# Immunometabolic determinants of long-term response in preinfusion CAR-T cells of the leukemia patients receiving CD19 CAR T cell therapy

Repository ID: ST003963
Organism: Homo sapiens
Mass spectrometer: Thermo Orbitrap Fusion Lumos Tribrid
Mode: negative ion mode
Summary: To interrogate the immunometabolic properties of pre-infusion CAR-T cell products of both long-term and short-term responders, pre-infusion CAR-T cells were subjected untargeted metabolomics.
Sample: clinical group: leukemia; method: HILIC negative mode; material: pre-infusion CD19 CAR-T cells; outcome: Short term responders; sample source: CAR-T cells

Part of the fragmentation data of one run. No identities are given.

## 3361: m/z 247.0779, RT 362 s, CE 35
59.0136  2
72.0089  13
92.0584  2
104.0585  2
148.0483  47
165.0747  100

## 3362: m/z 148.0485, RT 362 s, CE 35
59.0135  18
103.9565  21
148.0481  100

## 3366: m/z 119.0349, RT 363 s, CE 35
59.0135  100

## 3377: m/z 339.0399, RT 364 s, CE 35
72.0088  9
92.0585  1
92.9278  4
104.0585  1
141.9591  2
148.0484  35
154.9472  17
157.8441  1
165.0748  100
172.9576  11
185.9497  4
197.2019  1
218.9942  2
238.9504  2
256.9611  2
278.9426  3
279.0146  3
297.0263  2

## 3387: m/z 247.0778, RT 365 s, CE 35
59.0135  3
61.9881  4
68.0882  3
72.0088  16
73.0123  3
83.9307  3
97.8920  2
100.0272  2
148.0484  12
148.8685  3
149.0518  41
165.0748  24
166.0782  100
215.2524  3
233.8758  3
235.8411  2

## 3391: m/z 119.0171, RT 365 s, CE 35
59.0135  100

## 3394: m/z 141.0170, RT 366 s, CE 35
59.0136  100

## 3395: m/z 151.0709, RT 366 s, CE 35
59.0136  2
62.0678  2
86.0510  33
88.0666  100
92.1084  1
92.9278  4
106.0772  97
107.0498  4
109.0405  2
133.0597  3
136.0161  5
151.0703  35

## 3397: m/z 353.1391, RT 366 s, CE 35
72.0088  9
104.0584  1
147.1378  2
148.0484  36
165.0748  100
165.1481  5
353.1397  10

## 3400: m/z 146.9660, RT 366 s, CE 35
61.9881  100

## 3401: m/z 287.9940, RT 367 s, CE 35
59.0135  100
60.0168  12
61.9880  3
74.9477  1
74.9501  2
112.9851  2
144.9518  4
149.1706  1
203.9722  3
204.9731  6
214.9134  13
216.9105  5
228.9742  5
229.9814  2
232.9241  31
234.9210  10
275.7612  1

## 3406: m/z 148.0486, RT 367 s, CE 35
59.0136  27
61.9881  19
62.9852  21
70.9188  13
103.9566  33
120.0448  16
148.0482  100

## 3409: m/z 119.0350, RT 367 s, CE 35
59.0135  100

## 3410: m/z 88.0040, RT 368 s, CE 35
72.0319  12
88.0035  100

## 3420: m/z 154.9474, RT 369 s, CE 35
59.0135  100
76.9697  2
94.9802  1
154.9468  16

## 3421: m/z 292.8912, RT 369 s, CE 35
64.8821  2
70.0639  2
71.0677  2
74.9683  2
105.0795  2
136.0891  3
144.1416  2
192.1152  3
193.1600  3
214.9135  55
220.1463  9
221.1539  19
232.9242  67
236.1048  13
274.8801  100
290.3036  2
292.8906  19

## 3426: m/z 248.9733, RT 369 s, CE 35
59.0136  3
61.9880  4
75.0083  4
248.9727  100

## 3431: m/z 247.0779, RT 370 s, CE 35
59.0135  2
72.0087  12
92.0585  2
104.0582  2
147.1374  6
148.0480  42
165.0333  4
165.0743  100
165.1477  12

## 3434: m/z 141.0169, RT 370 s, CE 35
59.0135  100

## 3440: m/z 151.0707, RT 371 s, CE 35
86.0509  31
88.0666  100
99.9265  1
100.9007  2
106.0772  90
107.0498  3
108.0215  2
133.0596  3
136.0161  4
151.0702  37

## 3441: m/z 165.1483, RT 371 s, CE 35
72.0088  42
79.9571  15
80.9649  2
92.0584  7
97.0389  2
104.0585  1
106.9807  2
121.0292  3
147.1377  8
148.0482  100
165.1481  4

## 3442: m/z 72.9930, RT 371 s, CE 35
65.7134  29
72.9928  100

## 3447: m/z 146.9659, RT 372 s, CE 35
61.9880  100

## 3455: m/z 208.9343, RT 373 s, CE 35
59.0136  44
68.9955  83
78.9711  26
88.9702  25
92.9956  46
112.9852  45
142.9919  42
154.9471  100
172.9577  41

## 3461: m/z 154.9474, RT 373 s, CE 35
59.0135  100
76.9698  2
94.9803  1
154.9473  17

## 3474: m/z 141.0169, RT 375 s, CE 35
59.0135  100

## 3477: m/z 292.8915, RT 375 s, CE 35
176.9289  2
193.1596  2
214.9136  42
217.7982  2
220.1461  8
221.1541  14
232.9243  58
235.7613  2
236.1051  7
242.1307  2
274.8803  100
292.8909  17

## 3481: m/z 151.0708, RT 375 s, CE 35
59.0135  4
86.0510  36
88.0667  100
106.0772  91
107.0499  4
109.0408  3
123.0450  2
123.0560  3
129.0152  2
133.0599  3
136.0161  4
151.0704  38

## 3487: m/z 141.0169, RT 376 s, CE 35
59.0136  100
60.0169  97
71.0944  1
75.0986  1
115.0298  9
117.0351  2
126.8973  2
127.9358  1

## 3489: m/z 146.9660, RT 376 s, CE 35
61.9880  100

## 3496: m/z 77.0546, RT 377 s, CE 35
50.7139  3
50.7152  3
52.0038  1
52.8077  2
57.2051  2
59.0135  58
64.4696  2
74.2140  1
77.0543  100

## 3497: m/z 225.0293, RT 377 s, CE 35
77.0543  6
141.0136  1
143.0259  100
225.0288  3

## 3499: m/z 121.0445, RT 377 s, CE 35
77.0542  100
102.0272  7
121.0440  24

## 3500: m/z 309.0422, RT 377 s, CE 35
77.0545  6
121.0443  1
123.0031  3
141.0137  3
143.0262  100
240.0480  13
283.0620  3
307.0291  16
309.0414  80

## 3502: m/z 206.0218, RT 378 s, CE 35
61.9880  25
77.0543  51
102.0272  5
121.0440  100

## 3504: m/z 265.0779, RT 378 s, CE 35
77.0543  37
102.0272  4
121.0440  100
143.0259  1
265.0772  1

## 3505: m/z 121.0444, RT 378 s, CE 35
77.0543  32
78.0577  100
94.0295  2
103.0307  9

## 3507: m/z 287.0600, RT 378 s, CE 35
59.0135  2
77.0542  33
102.0272  4
121.0439  100
143.0258  4
232.9239  1
287.0590  3

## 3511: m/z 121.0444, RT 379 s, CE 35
51.0452  1
57.0311  1
77.0543  95
78.0577  7
79.0586  100
89.9806  1
95.0138  1
95.0249  3
102.0275  4
104.0316  9

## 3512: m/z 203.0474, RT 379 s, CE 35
59.0134  2
77.0542  63
102.0271  7
121.0439  100
143.0258  6

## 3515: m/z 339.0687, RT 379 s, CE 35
77.0543  1
106.0773  5
141.0133  1
143.0259  32
146.0697  13
173.0520  100
270.0748  3
310.0695  1
337.0554  3
339.0676  87

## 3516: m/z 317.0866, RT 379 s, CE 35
77.0543  28
102.0273  3
106.0773  1
121.0442  100
146.0698  2
173.0523  11
317.0864  2

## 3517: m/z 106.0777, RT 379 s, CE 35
52.9582  1
59.0136  3
59.0848  1
60.0170  1
61.9644  1
72.9335  1
90.0094  1
106.0772  100

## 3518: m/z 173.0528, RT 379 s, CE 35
59.0135  2
61.9881  1
62.9512  1
68.9774  1
76.9697  2
83.0500  1
94.9802  1
104.0615  12
106.0772  14
111.0812  4
136.9364  1
144.0539  4
146.0696  40
154.9469  37
173.0520  100

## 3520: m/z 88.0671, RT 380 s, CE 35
86.0510  100
88.0667  47

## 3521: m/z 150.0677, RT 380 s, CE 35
85.0477  32
86.0511  7
87.0634  100
88.0667  22
105.0740  95
106.0774  19
132.0567  3
150.0672  42

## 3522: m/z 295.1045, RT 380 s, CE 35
77.0543  28
102.0273  4
106.0774  1
121.0441  100
146.0698  2
151.0705  3
173.0523  22

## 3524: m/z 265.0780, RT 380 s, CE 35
57.0328  2
77.0542  50
78.0576  27
79.0678  2
102.0273  3
103.0306  3
121.0439  97
122.0473  100
134.0472  3
136.8966  2
159.1082  2

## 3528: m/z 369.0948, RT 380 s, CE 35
106.0775  4
146.0699  12
173.0523  100
309.0418  1
369.0938  54

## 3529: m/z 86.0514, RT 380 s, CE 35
50.7139  8
54.2912  5
57.4724  5
62.0428  5
65.1046  4
74.9564  4
86.0510  100

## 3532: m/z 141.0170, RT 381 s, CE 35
59.0135  100

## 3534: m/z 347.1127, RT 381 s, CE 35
88.0669  8
106.0775  11
121.0444  1
146.0699  10
151.0706  39
173.0523  100
347.1122  17

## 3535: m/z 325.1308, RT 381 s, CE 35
88.0667  6
106.0772  10
121.0440  1
146.0696  10
151.0703  20
173.0520  100

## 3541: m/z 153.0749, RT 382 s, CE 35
77.0331  2
81.0343  2
82.0297  3
86.0511  33
88.0667  100
90.0710  36
106.0773  60
108.0815  53
109.0656  3
135.0642  3
143.9558  2
153.0748  42

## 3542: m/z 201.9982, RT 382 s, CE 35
59.0135  100
70.0921  83
76.0480  84
99.9256  77
120.0381  88
135.0117  73

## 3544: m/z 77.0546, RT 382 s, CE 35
50.7147  3
54.4376  1
59.0135  37
77.0543  100

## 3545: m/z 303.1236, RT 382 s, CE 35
77.0543  34
102.0272  4
121.0440  100
151.0703  1

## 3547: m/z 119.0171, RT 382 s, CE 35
59.0135  100

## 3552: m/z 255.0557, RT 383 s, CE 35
104.0616  2
106.0773  3
144.0541  1
146.0697  11
154.9470  6
172.9572  3
173.0520  100
255.0552  2

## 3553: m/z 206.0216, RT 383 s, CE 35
61.9881  19
77.0543  51
83.0994  2
102.0274  5
121.0441  100
179.9550  2
